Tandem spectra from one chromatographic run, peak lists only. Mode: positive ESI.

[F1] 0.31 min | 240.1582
over 60% at m/z 121.0637 130.0637 148.0758.
25 to 60% at m/z 103.0527 120.0790 133.0515.
5 to 25% at m/z 91.0538 93.0684 104.0548 106.0653 117.0588 118.0642 122.0659 131.0488 131.0687 134.0548 135.0661 147.0677.

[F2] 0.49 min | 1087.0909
over 60% at m/z 922.0109.
5 to 25% at m/z 166.0853 923.0111.

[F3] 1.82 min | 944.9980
over 60% at m/z 736.5090 810.7237 944.9844.
25 to 60% at m/z 147.1204 205.0981 519.2070 689.5188 733.1065 754.3821 797.2502 864.0945 902.0143.

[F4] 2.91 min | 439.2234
over 60% at m/z 110.0702 215.1375 354.1697.
25 to 60% at m/z 143.1154 267.1100 354.6700 356.1412 396.1510.
5 to 25% at m/z 129.1011 171.1125 187.1094 199.1091 227.0990 249.0960 267.1325 306.1471 331.1662 357.1405.

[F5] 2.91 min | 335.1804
over 60% at m/z 281.1249.
25 to 60% at m/z 110.0715 124.0858 239.1140 263.1146 320.1348.
5 to 25% at m/z 84.0794 120.0774 129.1015 130.0882 188.0678 190.0956 208.1077 235.1170 237.0961 253.1284 264.0947 296.1378.

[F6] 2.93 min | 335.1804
over 60% at m/z 110.0716 281.1240.
25 to 60% at m/z 84.0827 120.0826 129.1040 170.0886 188.0677 205.0947 235.1181 239.1129 263.1112.
5 to 25% at m/z 124.0883 136.0758 209.1012 237.0965 264.0979 270.1255 320.1318.

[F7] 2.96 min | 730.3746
over 60% at m/z 244.1286.
25 to 60% at m/z 331.1609.
5 to 25% at m/z 127.0870 155.0818 185.0890 217.1152 245.1331 366.1345 487.2498 498.2430 504.2449 536.9273 569.2913 590.3088 727.3235 727.3690 727.4348 728.3979.

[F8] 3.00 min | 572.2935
over 60% at m/z 229.1539.
25 to 60% at m/z 245.0754.
5 to 25% at m/z 110.0714 129.1009 141.1038 230.1547 231.0938 234.1483 274.1144 329.1518 344.1405 348.1667 442.2546 471.2444 489.2387 510.2764 570.2607 570.3165.

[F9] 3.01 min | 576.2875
over 60% at m/z 576.2850.
25 to 60% at m/z 348.1667.
5 to 25% at m/z 110.0709 116.0757 129.1025 187.1068 197.1303 215.1374 216.0994 229.1156 229.1510 243.1303 320.1741 321.1724 345.1416 380.2173 471.7332 574.3251.

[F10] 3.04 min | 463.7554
over 60% at m/z 215.1379.
25 to 60% at m/z 110.0720 120.0795 129.1031 187.1065 201.1226 202.0823 230.0759 263.1410.
5 to 25% at m/z 136.0766 159.0901 174.0857 219.1336 229.1195 231.0269 233.1496 243.1334 301.1198.

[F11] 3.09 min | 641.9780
over 60% at m/z 203.1021.
5 to 25% at m/z 129.1002 182.0801 186.0897 187.1025 201.1217 215.1374 226.1135 228.1349 229.1167 229.1502 414.2356 453.2572 638.3346 638.8329 640.2829 640.3307 640.3699.

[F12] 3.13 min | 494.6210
over 60% at m/z 86.0960 120.0811 129.1045 136.0763 215.1398 263.1394 456.2914.
25 to 60% at m/z 187.1074 187.1427 197.1290 201.1214 229.1211 230.1111 230.1507 243.1343 268.1378 386.1772 399.2318.

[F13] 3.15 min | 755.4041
over 60% at m/z 230.1136 526.2963 755.4027.
25 to 60% at m/z 214.1157 325.1515 327.2004 343.1940 385.2178 398.2381 413.2145 438.2370 481.2793 498.3002 499.3097 515.2433 527.2986.
5 to 25% at m/z 314.1438 509.2685.

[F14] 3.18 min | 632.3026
over 60% at m/z 203.1019.
25 to 60% at m/z 229.1520 335.1696 448.2599 476.2431 629.3267 630.3835.
5 to 25% at m/z 136.0787 187.1057 201.1220 215.1423 266.1160 363.1656 371.1764 392.2146 477.2589 586.2558 630.3280.

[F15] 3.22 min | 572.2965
over 60% at m/z 229.1535.
25 to 60% at m/z 245.0751.
5 to 25% at m/z 129.1004 183.1478 201.1245 213.1577 215.1352 230.1092 230.1564 231.0980 298.1393 313.1859 416.1923 442.2274 455.7199 464.7184 465.2148 507.2661.

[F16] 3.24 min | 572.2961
over 60% at m/z 229.1539.
5 to 25% at m/z 120.0823 129.1002 201.1240 215.1355 217.0812 230.1578 231.0973 243.1323 245.0735.
up to 5% at m/z 187.1074 326.1365 328.2216 424.2135 442.2293.

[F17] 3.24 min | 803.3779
over 60% at m/z 415.2538 668.2848 803.3740.
25 to 60% at m/z 472.2788 555.2005 559.3080 650.2744 669.2888 686.2996.
5 to 25% at m/z 332.1085 424.2184 442.2294 573.2178 640.2896 651.2735 658.2982 687.3018 785.3611.

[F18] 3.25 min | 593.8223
over 60% at m/z 229.1171 593.8245.
25 to 60% at m/z 187.1099 201.1219 215.1367 229.1528 230.1112 243.1368 247.1309 263.1364 406.7368 415.2452 461.7571 470.7687 483.3309 535.2797 535.7847 591.3088.

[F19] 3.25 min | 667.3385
over 60% at m/z 230.1122.
25 to 60% at m/z 297.1524 325.1487.
5 to 25% at m/z 129.1027 132.0994 133.0593 136.0757 201.1243 215.1361 227.0991 229.1189 231.1168 242.1491 243.1082 326.1635 369.1691 664.3536 665.3473.

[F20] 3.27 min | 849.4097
over 60% at m/z 849.4097.
5 to 25% at m/z 348.1646 502.2527 503.2444 560.2474.
up to 5% at m/z 86.0937 205.0979 215.1423 229.1517 243.1289 301.1275 343.1832 349.1668 484.2405 561.2413 639.3162 807.9952 847.4318.

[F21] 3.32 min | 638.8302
over 60% at m/z 187.1057 382.2063 414.2294.
25 to 60% at m/z 115.0844 216.1409 243.1326 339.1658 342.1982 343.1988 400.2185 419.1599 481.2614 526.2977 635.3845 636.2835 636.3535 637.3283 638.8346.

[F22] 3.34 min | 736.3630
over 60% at m/z 244.0928 306.1441 414.2004 528.2783 693.3522 719.3335 736.3667.
25 to 60% at m/z 129.1024 166.0875 172.0691 226.1189 229.1538 301.1134 424.1451 441.1774 509.2345 554.2514 694.3677.

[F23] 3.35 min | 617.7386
over 60% at m/z 166.0862 185.1643 213.1598.
25 to 60% at m/z 120.0818 215.1375 276.1312 277.1223 371.2263 437.2492 499.2826 500.2342.
5 to 25% at m/z 171.1113 229.1544 233.1460 240.1332 243.1323 448.2422 600.3340.

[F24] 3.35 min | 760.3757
over 60% at m/z 760.3750.
25 to 60% at m/z 201.1222 229.1187 229.1529 357.1770 415.2552 515.2526 717.3633.
5 to 25% at m/z 185.0911 215.1292 273.1544 286.1488 384.1487 611.2662 612.2623 629.2835 743.3513 758.4067.

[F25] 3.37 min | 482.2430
over 60% at m/z 86.0964 110.0705 120.0794 129.1037 166.0877 217.0806 223.1562 229.1548 251.1491.
25 to 60% at m/z 136.0755 173.1275 186.1273 201.1206 215.1371 260.2000 353.2160 379.1922 435.2374.

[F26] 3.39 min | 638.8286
over 60% at m/z 187.1036 201.1219 215.1380 526.2976.
25 to 60% at m/z 185.1648 213.1557 229.1548 339.1660 365.1819 382.2020 400.2190 414.2330 424.2148 474.2131 636.2912 636.3530 637.2963 638.8269.

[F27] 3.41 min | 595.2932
over 60% at m/z 215.1408 229.1547 263.1381 397.2019 486.2589 595.3004.
25 to 60% at m/z 110.0702 129.1009 136.0740 187.1095 187.1422 188.0696 201.1232 229.1140 352.1979 482.2851 533.2900 593.3492.

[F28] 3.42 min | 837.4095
over 60% at m/z 837.4099.
25 to 60% at m/z 820.3918.
5 to 25% at m/z 120.0780 215.1364 301.1178 315.1630 441.1725 458.1952 515.2445 573.2807 614.3454 623.2761 629.3172 672.3240 794.4058 795.4070 821.3851 834.4129.

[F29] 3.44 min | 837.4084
over 60% at m/z 837.4071.
25 to 60% at m/z 794.3986.
5 to 25% at m/z 187.1440 215.1382 229.1550 301.1133 323.1691 441.1734 452.2177 458.1979 497.2325 515.2465 573.2885 629.3226 672.3311 795.4028 820.3851 821.3962.

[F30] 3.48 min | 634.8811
over 60% at m/z 634.8788.
25 to 60% at m/z 129.1025 186.1230 213.1584 229.1178 342.2003 398.2768.
5 to 25% at m/z 201.1212 215.1396 285.1897 369.2477 389.1316 575.3549 631.3190 631.8003 632.3007 632.3287 633.3281.

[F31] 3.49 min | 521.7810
over 60% at m/z 136.0745 229.1536.
25 to 60% at m/z 86.0961 120.0782 157.1338 171.1128 215.1378 229.1204 233.1287 243.1326 261.1222 327.6643 331.1893 398.7204 412.7139 440.2495 521.7781.
5 to 25% at m/z 317.1892.

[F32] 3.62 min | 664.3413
over 60% at m/z 172.0735 215.1347 272.1640 319.1378.
25 to 60% at m/z 86.0983 110.0722 120.0781 141.1026 172.1044 187.0699 201.1207 229.1534 242.1471 243.1315 263.1340 329.1848 516.2158 661.3463.

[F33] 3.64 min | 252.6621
over 60% at m/z 120.0808.
25 to 60% at m/z 84.0812 129.1025.
5 to 25% at m/z 103.0550 121.0852 152.1436 179.1516 196.1794 197.1649 224.1737.

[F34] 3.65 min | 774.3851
over 60% at m/z 429.2686.
25 to 60% at m/z 516.3016 643.2912 774.3888.
5 to 25% at m/z 167.0793 185.0915 201.1247 229.1533 245.1889 298.1736 430.2724 484.2026 501.1776 512.2027 530.2073 572.2236 607.2722 625.2844.

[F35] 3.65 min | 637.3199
over 60% at m/z 136.0739 187.1067 213.1602 229.1159 342.1988.
25 to 60% at m/z 86.0946 185.1657 201.1216 215.1374 243.1334 265.1168 295.1649 296.1263 311.1696 339.1632.
5 to 25% at m/z 247.1023 279.0970 452.2530.

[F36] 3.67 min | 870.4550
over 60% at m/z 628.3275 870.4547.
25 to 60% at m/z 398.1648 629.3309 739.3579.
5 to 25% at m/z 287.1304 380.1578 497.2352 498.2346 511.2509 610.3203 612.2976 622.2809 630.3365 640.2914 721.3393 722.3441 740.3607.

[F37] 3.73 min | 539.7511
over 60% at m/z 188.0700.
25 to 60% at m/z 120.0810 205.0964 215.1377 243.1333 295.1654.
5 to 25% at m/z 136.0759 159.0890 183.1496 189.0726 211.1448 229.1562 235.1178 263.1375 277.1182 345.1654 381.1639 415.2318.

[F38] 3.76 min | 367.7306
over 60% at m/z 235.1175.
25 to 60% at m/z 306.1548.
5 to 25% at m/z 86.0956 110.0716 120.0789 157.1323 162.0992 166.0605 173.1255 181.1077 207.1243 209.1026 236.1227 322.1855.
up to 5% at m/z 185.1292 294.1902 307.1575 350.1853.

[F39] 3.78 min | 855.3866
over 60% at m/z 855.3820.
25 to 60% at m/z 741.3452.
5 to 25% at m/z 229.1551 239.0988 351.1410 368.1507 503.2525 531.2036 532.2056 671.8197 736.3423 736.8431 737.3491 742.3535 764.8358 852.4156 853.3482 853.4537.

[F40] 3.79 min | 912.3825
over 60% at m/z 415.2547.
25 to 60% at m/z 231.1701 838.8163 909.4691 910.4631 910.5460 912.3809.
5 to 25% at m/z 266.1496 398.2007 416.2529 471.2740 502.2916 537.2884 551.2791 769.3428 788.8440 838.3173 847.3365.

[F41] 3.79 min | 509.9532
over 60% at m/z 201.1228.
25 to 60% at m/z 120.0809 166.0860 229.1159 229.1538 281.1116 344.1430.
5 to 25% at m/z 129.1008 136.0744 185.1636 211.1436 231.0600 231.0992 235.1076 263.1003 277.1193 279.1732 509.9508.

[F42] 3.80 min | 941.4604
over 60% at m/z 741.3438 941.4613.
25 to 60% at m/z 742.3470.
5 to 25% at m/z 183.1486 211.1454 293.1157 298.1790 374.2047 411.2549 503.2473 531.2103 574.3273 685.3467 703.3674 704.3751 743.3481 938.4822 939.4355.

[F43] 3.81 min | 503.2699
over 60% at m/z 201.1225 215.1378 229.1543.
25 to 60% at m/z 86.0951 120.0800 136.0759 159.0920 169.0942 173.1288 187.1078 214.1183 229.1217 243.1362 288.2002 312.1161 329.1406 417.2431 451.2265.

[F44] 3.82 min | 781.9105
over 60% at m/z 779.8958 780.3954 781.9074.
25 to 60% at m/z 279.1318 398.2537 680.8487 681.3486 778.3927.
5 to 25% at m/z 229.1499 343.1968 415.2416 504.2431 535.2876 616.3303 716.3691 778.4399 779.3864 779.4306.

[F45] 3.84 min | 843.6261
over 60% at m/z 229.1547 843.6265.
5 to 25% at m/z 132.0988 230.1575 339.1625 374.1702 415.2294 455.2635 459.2369 491.2538 502.2027 639.1970 712.3434 840.3568 840.4286 841.3596 841.4319 841.4996.

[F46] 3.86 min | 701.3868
over 60% at m/z 701.3832.
5 to 25% at m/z 173.1270 215.1395 229.1556 243.1325 276.1273 377.1833 384.2221 431.2461 472.2598 473.2495 490.2624 513.2622 514.2518 523.7988 698.2982 698.5117 699.3792.

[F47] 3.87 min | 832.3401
over 60% at m/z 229.1535.
5 to 25% at m/z 230.1581 797.3256.
up to 5% at m/z 408.1743.

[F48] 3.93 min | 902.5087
over 60% at m/z 902.5088.
5 to 25% at m/z 861.1298 861.3961.
up to 5% at m/z 104.0530 215.1372 229.1543 230.1628 325.1871 354.1665 572.2141 584.3181 641.3557 860.8830 861.6312 862.1328 894.8949 898.5143 900.4975.

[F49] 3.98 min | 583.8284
over 60% at m/z 200.1017 229.1517 325.1829 413.2153 453.2455 526.2954.
25 to 60% at m/z 136.0735 189.1239 212.1018 299.1660 317.1767 325.1540 481.2751 498.2986 524.2759 525.2787 527.2959 581.3241.

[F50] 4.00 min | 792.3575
over 60% at m/z 229.1532.
5 to 25% at m/z 215.1388 230.1590 231.1676 559.2365 560.2318 588.3420 699.2584 788.4454 789.3900 789.4370 790.4017 790.4328 792.3475.
up to 5% at m/z 263.1358 743.4164 787.3781 788.4014.

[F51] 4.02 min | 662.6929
over 60% at m/z 660.3685 662.6932.
25 to 60% at m/z 145.0961 173.0920 215.1378 299.1704 415.2558 446.2365.
5 to 25% at m/z 201.1220 217.1183 229.1173 229.1517 298.1760 416.2564 419.1590 529.2759 605.6583 660.8558.

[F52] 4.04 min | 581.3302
over 60% at m/z 581.3310.
5 to 25% at m/z 120.0779 129.1037 187.1431 226.1170 229.1534 233.1483 234.1228 243.1375 262.1182 263.1317 299.2061 319.1376 320.1322 477.2152 517.3372 556.7900 557.2896.

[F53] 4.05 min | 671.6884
over 60% at m/z 263.1374.
5 to 25% at m/z 120.0799 212.1375 264.1411 323.1711 457.2626 585.3050.
up to 5% at m/z 130.0647 136.0748 166.0853 458.2603.

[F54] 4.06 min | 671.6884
over 60% at m/z 263.1380.
5 to 25% at m/z 212.1376 264.1420 323.1711 457.2639 585.3030.
up to 5% at m/z 227.1011 431.2106 573.7905.

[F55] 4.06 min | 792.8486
over 60% at m/z 229.1533.
5 to 25% at m/z 230.1586 559.2376 699.2418 787.3857.
up to 5% at m/z 455.1725.

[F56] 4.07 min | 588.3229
over 60% at m/z 233.1636.
25 to 60% at m/z 120.0803 261.1585 573.3312 588.3220.
5 to 25% at m/z 86.0968 199.1800 215.1370 227.1717 231.0954 243.1357 262.1629 344.1790 460.2520 494.2671 504.2421 529.7806 574.3334.

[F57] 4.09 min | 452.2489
over 60% at m/z 173.1271.
25 to 60% at m/z 120.0804 132.1001 201.1225 212.1380 229.1540 230.0758 255.1441 385.1883 402.2115.
5 to 25% at m/z 86.0948 174.1313 205.1152 227.1753 302.1507 302.1676 343.1576 359.2010.

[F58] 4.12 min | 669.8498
over 60% at m/z 263.1375.
25 to 60% at m/z 120.0792.
5 to 25% at m/z 166.0870 227.1040 229.1565 264.1394 313.1542 314.1584 323.1671 355.2684 513.7667 539.2477 585.3012 587.3073 587.8029 669.8456.
up to 5% at m/z 215.1402 540.2466.

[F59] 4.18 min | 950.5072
over 60% at m/z 729.3917.
25 to 60% at m/z 116.0712 614.3261 730.3925 876.4634 877.4669.
5 to 25% at m/z 240.1702 407.1916 415.2279 438.2344 458.2384 472.2291 535.2797 601.3419 673.3441 731.3935 946.4927 950.4976.

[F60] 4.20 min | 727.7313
over 60% at m/z 187.1445 215.1373 727.7300.
25 to 60% at m/z 263.1393 517.2789.
5 to 25% at m/z 120.0811 132.0988 188.1478 229.1498 243.1301 330.1632 415.2444 562.3230 721.3839 722.3776 725.3731 725.7427 725.8949.

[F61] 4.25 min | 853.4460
over 60% at m/z 853.4464.
25 to 60% at m/z 216.0973.
5 to 25% at m/z 188.1022 215.1396 315.1646 316.1716 406.1967 440.2948 616.2480 818.4602 850.4790 850.7728 850.8561 851.0554 851.1310 851.4546 851.5120 851.7971.

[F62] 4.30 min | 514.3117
over 60% at m/z 284.1971.
25 to 60% at m/z 86.0973 120.0796 129.1022 171.1113 182.0793 185.1666 201.1221 203.1024 229.1239 231.1715 313.1493 454.3336.
5 to 25% at m/z 136.0766 159.0935 183.1518 229.1603 312.1607.

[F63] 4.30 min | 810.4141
over 60% at m/z 415.2533 810.4095.
25 to 60% at m/z 86.0954 217.1305 520.2388 521.2423 742.3648 807.4681.
5 to 25% at m/z 159.0874 487.2131 528.2646 636.7972 743.3647 744.3149 806.4615 807.1253 807.4123 808.4310.

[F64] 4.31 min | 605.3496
over 60% at m/z 605.3502.
25 to 60% at m/z 86.0966 110.0712 120.0808 226.1205 227.1748 263.1410 313.1520 441.2696.
5 to 25% at m/z 129.1036 159.0890 186.1222 223.1585 233.1487 263.1049 279.1679 302.1475 379.2009.

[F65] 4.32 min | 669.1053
over 60% at m/z 143.1179 217.1170.
25 to 60% at m/z 171.1137 218.1203 229.1530 270.1443 611.4247.
5 to 25% at m/z 86.0948 159.0900 175.0713 197.1294 247.1481 288.2005 332.1463 394.2205 443.2708 664.3385 669.1086.

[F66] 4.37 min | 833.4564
over 60% at m/z 215.1380 584.8175 585.3196 665.3622.
25 to 60% at m/z 487.2573 558.3013 585.8272 614.3574 614.8427 615.3420 665.8726 714.4049 800.4269 831.4343 831.4792 833.4460.
5 to 25% at m/z 486.2518 666.3614.

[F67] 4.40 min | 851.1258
over 60% at m/z 851.1252.
25 to 60% at m/z 187.1437 215.1372 849.4628.
5 to 25% at m/z 216.1413 229.1573 276.1343 330.1632 472.2906 500.2397 573.2690 750.5598 776.5865 808.0066 837.4368 843.3843 845.4492 847.4372.

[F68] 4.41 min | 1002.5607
over 60% at m/z 1002.5595.
25 to 60% at m/z 782.4199 800.4297 913.5151.
5 to 25% at m/z 373.1858 428.2452 486.2708 517.2952 630.3763 669.3333 687.3468 688.3512 764.4072 783.4226 784.4143 801.4255 816.4639 914.5159.

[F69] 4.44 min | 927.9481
over 60% at m/z 927.9554.
25 to 60% at m/z 926.0018.
5 to 25% at m/z 229.1559 279.1328 458.2253 557.3127 632.3374 742.3440 782.4112 800.4178 835.4312 843.3652 883.4245 891.4615 923.9429 924.0215 925.4930 926.4053.

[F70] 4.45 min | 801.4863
over 60% at m/z 428.2488.
25 to 60% at m/z 120.0815 212.1010 229.1553 311.1673.
5 to 25% at m/z 159.0923 187.0663 211.1426 230.1519 233.1632 261.1602 380.2194 409.1717 429.2581 438.2017 541.3271 640.3207 801.4847.

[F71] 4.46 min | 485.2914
over 60% at m/z 120.0821 199.1794 229.1535 316.1635.
25 to 60% at m/z 86.0985 169.0952 169.1318 197.1298 227.1735 244.1070 324.2295 365.2149 430.2142 431.1931.
5 to 25% at m/z 198.0782 232.1270 262.1160 366.2209.

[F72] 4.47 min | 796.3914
over 60% at m/z 213.0862 229.1547.
25 to 60% at m/z 437.2012 568.2399.
5 to 25% at m/z 169.1301 230.1573 279.1353 280.1360 344.1256 345.1269 360.1899 438.1999 458.2351 486.2220 487.2424 492.2402 547.2881 572.2757.

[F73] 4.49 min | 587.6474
over 60% at m/z 120.0790 229.1502 230.0781 276.1315 329.1432 397.2076 587.6561.
25 to 60% at m/z 86.0954 169.0969 186.1229 201.1223 215.1363 263.1358 330.1431 341.2190 343.1544 446.2753 517.2971.

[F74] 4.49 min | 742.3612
over 60% at m/z 742.3553.
5 to 25% at m/z 201.1200 215.1358 237.1226 246.0855 297.1750 364.1417 477.2227 576.2984 598.3238 614.3144 713.7733 723.3466 723.5494 735.3608 739.3850 740.3263 740.4011.

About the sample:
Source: Homo sapiens
Acquired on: maXis
Preparation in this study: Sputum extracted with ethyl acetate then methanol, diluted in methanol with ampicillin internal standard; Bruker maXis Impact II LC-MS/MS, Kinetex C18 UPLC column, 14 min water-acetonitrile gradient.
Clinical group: cystic fibrosis
Extract: ethyl acetate and methanol
Method: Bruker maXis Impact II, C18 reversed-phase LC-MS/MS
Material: sputum
Dataset: Longitudinal CF Sputum Samples
Keywords: Cystic Fibrosis
